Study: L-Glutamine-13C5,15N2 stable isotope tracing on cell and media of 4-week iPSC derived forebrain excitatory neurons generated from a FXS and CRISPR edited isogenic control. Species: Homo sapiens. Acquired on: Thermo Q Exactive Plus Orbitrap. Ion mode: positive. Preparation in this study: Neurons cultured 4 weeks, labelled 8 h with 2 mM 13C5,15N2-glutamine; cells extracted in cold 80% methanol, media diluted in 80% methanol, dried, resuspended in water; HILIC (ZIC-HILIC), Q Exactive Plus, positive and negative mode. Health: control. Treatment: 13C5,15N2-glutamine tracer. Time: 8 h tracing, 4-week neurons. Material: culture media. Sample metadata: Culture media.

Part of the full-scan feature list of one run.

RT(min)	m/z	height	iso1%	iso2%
4.60	199.157	6.7e4	-	-
4.60	265.155	6.4e4	-	-
4.60	168.150	5.7e4	-	-
4.62	353.116	4.0e5	-	-
4.62	131.049	1.9e5	-	-
4.62	117.074	1.8e5	-	-
4.62	91.030	1.6e5	-	-
4.62	261.121	1.1e5	-	-
4.65	241.155	3.0e5	-	-
4.65	112.112	1.0e5	-	-
4.65	250.043	8.7e4	-	-
4.65	245.101	8.4e4	-	-
4.65	298.114	6.6e4	-	-
4.65	156.991	6.2e4	-	-
4.65	309.126	5.8e4	-	-
4.65	417.377	5.8e4	-	-
4.65	173.092	5.8e4	-	-
4.65	178.036	5.5e4	-	-
4.65	119.090	5.3e4	-	-
4.65	326.280	5.0e4	-	-
4.65	172.112	4.7e4	-	-
4.67	115.123	6.2e5	-	-
4.67	74.061	4.9e5	-	-
4.67	258.170	3.1e5	-	-
4.67	235.080	1.2e5	-	-
4.67	101.116	9.1e4	-	-
4.67	120.056	8.1e4	-	-
4.67	313.176	7.0e4	-	-
4.67	195.088	5.9e4	-	-
4.67	234.149	4.6e4	-	-
4.70	120.076	2.5e5	-	-
4.70	182.081	2.1e5	-	-
4.70	215.139	2.0e5	-	-
4.70	209.096	1.6e5	-	-
4.70	85.029	1.2e5	-	-
4.70	244.063	6.1e4	-	-
4.70	127.123	6.1e4	-	-
4.70	215.103	5.7e4	-	-
4.70	150.113	5.4e4	-	-
4.70	184.133	4.4e4	-	-
4.72	194.118	2.6e5	-	-
4.72	332.065	2.3e5	-	-
4.72	155.154	1.5e5	-	-
4.72	259.069	1.3e5	-	-
4.72	161.107	9.5e4	-	-
4.72	200.237	7.0e4	-	-
4.72	172.170	7.0e4	-	-
4.72	105.074	6.8e4	-	-
4.72	732.552	6.2e4	-	-
4.72	192.138	6.1e4	-	-
4.72	201.123	4.4e4	-	-
4.72	200.128	4.2e4	-	-
4.74	210.050	5.5e5	12	-
4.74	190.107	2.6e5	-	-
4.74	121.078	2.5e5	-	-
4.74	129.139	2.4e5	-	-
4.74	260.072	2.1e5	-	-
4.74	371.086	1.9e5	-	-
4.74	150.101	1.2e5	-	-
4.74	397.111	9.0e4	-	-
4.74	176.092	8.2e4	-	-
4.74	735.572	7.5e4	-	-
4.74	77.039	7.0e4	-	-
4.74	124.041	6.2e4	-	-
4.74	197.128	5.8e4	-	-
4.74	275.104	5.3e4	-	-
4.74	188.092	5.0e4	-	-
4.77	207.113	6.2e5	-	-
4.77	105.066	4.6e5	-	-
4.77	374.023	4.1e5	-	-
4.77	387.271	2.3e5	-	-
4.77	89.108	2.0e5	-	-
4.77	284.197	1.9e5	-	-
4.77	224.112	1.9e5	-	-
4.77	415.050	1.9e5	-	-
4.77	330.080	1.1e5	-	-
4.77	255.145	7.7e4	-	-
4.77	102.047	7.5e4	-	-
4.77	124.039	6.6e4	-	-
4.77	146.060	6.5e4	-	-
4.77	788.615	5.1e4	-	-
4.77	220.060	5.0e4	-	-
4.77	114.069	5.0e4	-	-
4.77	429.278	4.9e4	-	-
4.77	212.164	4.4e4	-	-
4.77	208.064	4.3e4	-	-
4.79	149.060	6.6e5	14	-
4.79	107.050	4.7e5	-	-
4.79	92.037	3.9e5	-	-
4.79	387.195	3.7e5	-	-
4.79	109.075	1.8e5	-	-
4.79	125.098	1.4e5	-	-
4.79	119.073	1.3e5	-	-
4.79	276.144	1.2e5	-	-
4.79	148.076	1.1e5	-	-
4.79	175.087	1.0e5	-	-
4.79	93.070	9.5e4	-	-
4.79	226.024	9.5e4	-	-
4.79	408.037	8.2e4	-	-
4.79	212.106	7.8e4	-	-
4.79	188.129	7.6e4	-	-
4.79	542.150	6.7e4	-	-
4.79	155.107	6.2e4	-	-
4.79	165.102	5.6e4	-	-
4.79	189.123	5.2e4	-	-
4.79	168.102	4.8e4	-	-
4.82	190.086	7.4e5	9	-
4.82	131.049	5.1e5	-	-
4.82	91.055	4.0e5	-	-
4.82	167.084	3.4e5	-	-
4.82	105.070	1.3e5	-	-
4.82	192.102	1.2e5	-	-
4.82	703.075	1.2e5	-	-
4.82	236.073	9.3e4	-	-
4.82	761.587	8.6e4	-	-
4.82	725.057	5.8e4	-	-
4.84	659.112	2.6e5	30	-
4.84	302.124	1.6e5	-	-
4.84	681.094	1.2e5	-	-
4.84	116.127	1.0e5	-	-
4.84	175.002	9.6e4	-	-
4.84	561.084	9.2e4	-	-
4.84	132.081	7.7e4	-	-
4.84	252.048	7.5e4	-	-
4.84	270.109	7.0e4	-	-
4.84	152.107	6.5e4	-	-
4.84	200.054	6.3e4	-	-
4.84	290.269	4.7e4	-	-
4.84	225.196	4.3e4	-	-
4.86	229.155	5.3e5	21	-
4.86	159.028	5.1e5	-	-
4.86	146.165	2.9e5	-	-
4.86	146.980	2.9e5	-	-
4.86	551.169	2.5e5	22	-
4.86	541.148	2.4e5	-	-
4.86	277.199	1.8e5	-	-
4.86	121.065	9.5e4	-	-
4.86	208.117	9.2e4	-	-
4.86	140.126	6.4e4	-	-
4.86	104.037	5.9e4	-	-
4.86	121.087	5.2e4	-	-
4.89	267.174	4.6e5	-	-
4.89	294.155	2.6e5	-	-
4.89	144.138	1.3e5	-	-
4.89	250.080	1.3e5	-	-
4.89	140.038	1.1e5	-	-
4.89	339.264	1.1e5	-	-
4.89	113.048	9.9e4	-	-
4.89	389.997	8.6e4	-	-
4.89	138.043	8.2e4	-	-
4.89	91.095	6.9e4	-	-
4.89	309.227	6.4e4	-	-
4.89	284.961	5.9e4	-	-
4.89	135.117	4.9e4	-	-
4.89	133.063	4.2e4	-	-
4.91	428.275	1.8e5	-	-
4.91	214.065	1.8e5	-	-
4.91	182.104	1.5e5	-	-
4.91	253.085	1.2e5	-	-
4.91	216.123	7.3e4	-	-
4.91	187.108	7.1e4	-	-
4.91	186.113	6.8e4	-	-
4.91	132.077	6.7e4	-	-
4.91	178.072	5.9e4	-	-
4.91	123.092	5.7e4	-	-
4.94	228.098	2.8e5	-	-
4.94	164.038	1.3e5	-	-
4.94	455.188	1.0e5	-	-
4.94	253.122	1.0e5	-	-
4.94	391.284	9.2e4	-	-
4.94	156.150	4.6e4	-	-
4.94	173.165	4.3e4	-	-
4.96	404.185	4.9e5	22	-
4.96	96.045	1.1e5	-	-
4.96	612.123	1.1e5	-	-
4.96	158.165	9.4e4	-	-
4.96	543.151	8.3e4	-	-
4.98	283.070	5.5e5	-	-
4.98	472.176	2.7e5	-	-
4.98	220.069	1.4e5	-	-
4.98	113.054	1.3e5	-	-
4.98	183.088	1.3e5	-	-
4.98	197.129	7.3e4	-	-
4.98	269.080	7.0e4	-	-
4.98	97.992	6.0e4	-	-
5.01	95.061	5.5e5	-	-
5.01	278.065	2.7e5	-	-
5.01	140.101	2.1e5	-	-
5.01	482.196	1.5e5	-	-
5.01	298.154	1.5e5	-	-
5.01	146.154	9.9e4	-	-
5.01	124.112	7.9e4	-	-
5.01	850.218	7.2e4	-	-
5.01	170.081	6.9e4	-	-
5.01	200.237	6.5e4	-	-
5.03	521.169	2.8e5	-	-
5.03	212.091	1.6e5	-	-
5.03	101.108	1.4e5	-	-
5.03	141.066	1.3e5	-	-
5.03	279.093	9.3e4	-	-
5.03	303.118	8.3e4	-	-
5.03	213.160	7.7e4	-	-
5.06	466.197	4.2e5	23	-
5.06	239.079	3.4e5	-	-
5.06	759.267	3.3e5	-	-
5.06	169.097	3.3e5	-	-
5.06	152.071	2.9e5	-	-
5.06	214.099	1.5e5	-	-
5.06	118.123	1.1e5	-	-
5.06	75.056	9.1e4	-	-
5.06	263.092	9.0e4	-	-
5.06	129.066	8.8e4	-	-
5.08	239.089	6.9e5	-	-
5.08	221.092	3.7e5	-	-
5.08	710.274	2.9e5	-	-
5.08	125.108	2.5e5	-	-
5.08	720.295	2.2e5	-	-
5.08	139.018	2.1e5	-	-
5.08	110.060	1.2e5	-	-
5.08	137.071	1.1e5	-	-
5.08	79.042	9.7e4	-	-
5.08	153.102	9.7e4	-	-
5.08	154.134	5.9e4	-	-
5.10	139.050	1.3e5	-	-
5.10	158.118	1.2e5	-	-
5.10	149.082	1.1e5	-	-
5.10	120.056	8.3e4	-	-
5.10	102.067	8.3e4	-	-
5.10	81.919	7.6e4	-	-
5.13	262.165	7.1e5	-	-
5.13	124.087	6.6e5	-	-
5.13	740.285	2.2e5	-	-
5.13	81.920	1.6e5	-	-
5.13	201.097	1.4e5	-	-
5.13	146.027	1.3e5	-	-
5.13	459.190	1.2e5	-	-
5.13	367.201	1.2e5	-	-
5.13	388.342	1.1e5	-	-
5.13	179.093	1.1e5	-	-
5.13	540.117	1.1e5	-	-
5.15	447.190	3.5e5	-	-
5.15	193.134	1.6e5	-	-
5.15	148.087	1.0e5	-	-
5.17	198.077	4.3e5	-	-
5.17	168.077	3.1e5	-	-
5.17	85.029	1.9e5	-	-
5.17	117.139	1.9e5	-	-
5.17	198.068	1.3e5	-	-
5.17	138.116	9.2e4	-	-
5.20	209.092	6.4e5	-	-
5.20	198.080	6.1e5	-	-
5.20	134.102	1.9e5	-	-
5.20	698.312	1.7e5	-	-
5.20	534.124	1.5e5	-	-
5.22	279.060	3.7e5	-	-
5.22	94.066	2.1e5	-	-
5.22	186.124	1.7e5	-	-
5.22	299.044	1.4e5	-	-
5.24	173.129	7.5e5	-	-
5.24	144.102	2.8e5	-	-
5.24	192.066	2.2e5	-	-
5.24	199.108	1.6e5	-	-
5.27	157.134	4.6e5	-	-
5.27	726.287	2.8e5	-	-
5.27	203.082	2.1e5	-	-
5.27	452.189	2.0e5	-	-
5.27	184.181	2.0e5	-	-
5.27	134.071	1.4e5	-	-
5.29	99.091	7.5e5	-	-
5.29	210.196	2.2e5	-	-
5.29	256.132	2.1e5	-	-
5.29	116.107	2.1e5	-	-
5.29	157.080	1.8e5	-	-
5.29	205.121	1.8e5	-	-
5.29	144.066	1.7e5	-	-
5.29	154.098	1.4e5	-	-
5.29	185.092	1.4e5	-	-
5.29	97.041	1.1e5	-	-
5.32	239.075	7.6e5	-	-
5.32	74.061	5.4e5	-	-
5.32	760.361	2.8e5	-	-
5.32	148.087	1.9e5	-	-
5.32	516.163	1.6e5	-	-
5.32	157.097	1.4e5	-	-
5.32	150.103	1.4e5	-	-
5.34	238.989	4.1e5	-	-
5.34	726.789	1.7e5	-	-
5.34	538.119	1.5e5	-	-
5.36	76.076	5.5e5	-	-
5.36	198.078	5.1e5	-	-
5.36	193.144	1.9e5	-	-
5.39	204.113	2.7e5	-	-
5.39	109.076	2.7e5	-	-
5.39	93.045	2.3e5	-	-
5.39	91.030	1.7e5	-	-
5.39	79.477	1.4e5	-	-
5.41	74.061	6.3e5	-	-
5.41	70.066	3.5e5	-	-
5.41	139.018	1.8e5	-	-
5.43	81.920	1.6e5	-	-
5.43	117.074	1.5e5	-	-
5.46	377.217	4.3e5	-	-
5.46	119.090	4.1e5	-	-
5.46	237.091	3.7e5	-	-
5.46	119.300	3.2e5	-	-
5.46	481.206	2.7e5	-	-
5.46	162.076	2.0e5	-	-
5.48	145.097	5.8e5	-	-
5.48	312.195	5.6e5	-	-
5.48	342.169	5.2e5	-	-
5.48	242.098	5.2e5	-	-
5.48	85.029	5.1e5	-	-
5.48	79.478	3.9e5	-	-
5.48	235.075	3.4e5	-	-
5.48	167.093	3.0e5	-	-
5.48	202.180	2.7e5	-	-
5.50	152.037	7.0e5	-	-
5.50	106.087	5.8e5	-	-
5.50	297.159	5.5e5	-	-
5.50	70.066	4.5e5	-	-
5.50	269.088	3.5e5	-	-
5.53	99.091	7.7e5	-	-
5.53	221.095	4.8e5	-	-
5.53	607.239	3.3e5	50	-
5.53	338.211	2.9e5	-	-
5.55	74.061	7.4e5	-	-
5.55	409.212	3.0e5	-	-
5.55	354.169	2.1e5	-	-
5.55	286.168	1.9e5	-	-
5.55	128.090	1.7e5	-	-
5.55	134.102	1.7e5	-	-
5.57	326.174	3.8e5	-	-
5.57	531.124	3.0e5	-	-
5.60	286.159	6.3e5	-	-
5.60	238.989	5.0e5	-	-
5.60	753.257	3.9e5	-	-
5.60	134.106	2.2e5	-	-
5.60	607.740	2.1e5	81	-
5.60	79.042	1.3e5	-	-
5.62	394.171	2.8e5	-	-
5.62	461.218	1.7e5	-	-
5.62	121.076	1.4e5	-	-
5.65	140.082	5.6e5	-	-
5.65	976.386	4.9e5	79	49
5.65	174.149	4.7e5	-	-
5.65	239.133	3.0e5	-	-
5.65	726.288	2.9e5	-	-
5.65	216.232	1.6e5	-	-
5.67	533.124	3.4e5	-	-
5.67	186.124	2.2e5	-	-
5.67	81.920	2.2e5	-	-
5.67	182.165	1.6e5	-	-
5.67	72.045	1.3e5	-	-
5.67	130.050	1.3e5	-	-
5.67	156.138	1.2e5	-	-
5.69	152.054	6.3e5	-	-
5.69	102.055	3.8e5	-	-
5.69	146.060	3.5e5	-	-
5.69	151.055	2.7e5	-	-
5.69	99.092	2.5e5	-	-
5.69	389.160	2.3e5	-	-
5.69	155.082	1.9e5	-	-
5.69	91.030	1.8e5	-	-
5.69	151.058	1.2e5	-	-
5.69	165.102	9.3e4	-	-
5.69	106.049	6.9e4	-	-
5.72	112.087	7.1e5	-	-
5.72	720.295	3.3e5	-	-
5.72	109.064	3.2e5	-	-
5.72	172.133	3.0e5	-	-
5.72	87.027	1.5e5	-	-
5.72	128.144	1.1e5	-	-
5.72	184.133	8.8e4	-	-
5.72	181.097	7.2e4	-	-
5.72	170.060	6.8e4	-	-
5.74	129.102	7.5e5	-	-
5.74	248.149	6.5e5	-	-
5.74	759.267	6.2e5	-	-
5.74	164.092	6.1e5	-	-
5.74	143.082	3.8e5	-	-
5.74	710.275	3.5e5	31	-
5.74	298.154	2.3e5	-	-
5.74	781.249	2.2e5	-	-
5.74	153.102	1.8e5	-	-
5.74	213.094	8.3e4	-	-
5.74	105.074	7.3e4	-	-
5.74	108.069	7.2e4	-	-
5.76	472.176	4.9e5	18	-
5.76	521.170	4.6e5	-	-
5.76	141.066	3.1e5	-	-
5.76	163.108	2.5e5	-	-
5.76	543.151	2.2e5	-	-
5.76	159.092	1.9e5	-	-
5.76	144.081	1.5e5	-	-
5.76	132.081	1.5e5	-	-
5.76	155.069	1.4e5	-	-
5.76	154.134	1.4e5	-	-
5.76	193.144	1.1e5	-	-
5.76	106.053	1.1e5	-	-
5.76	105.111	7.8e4	-	-
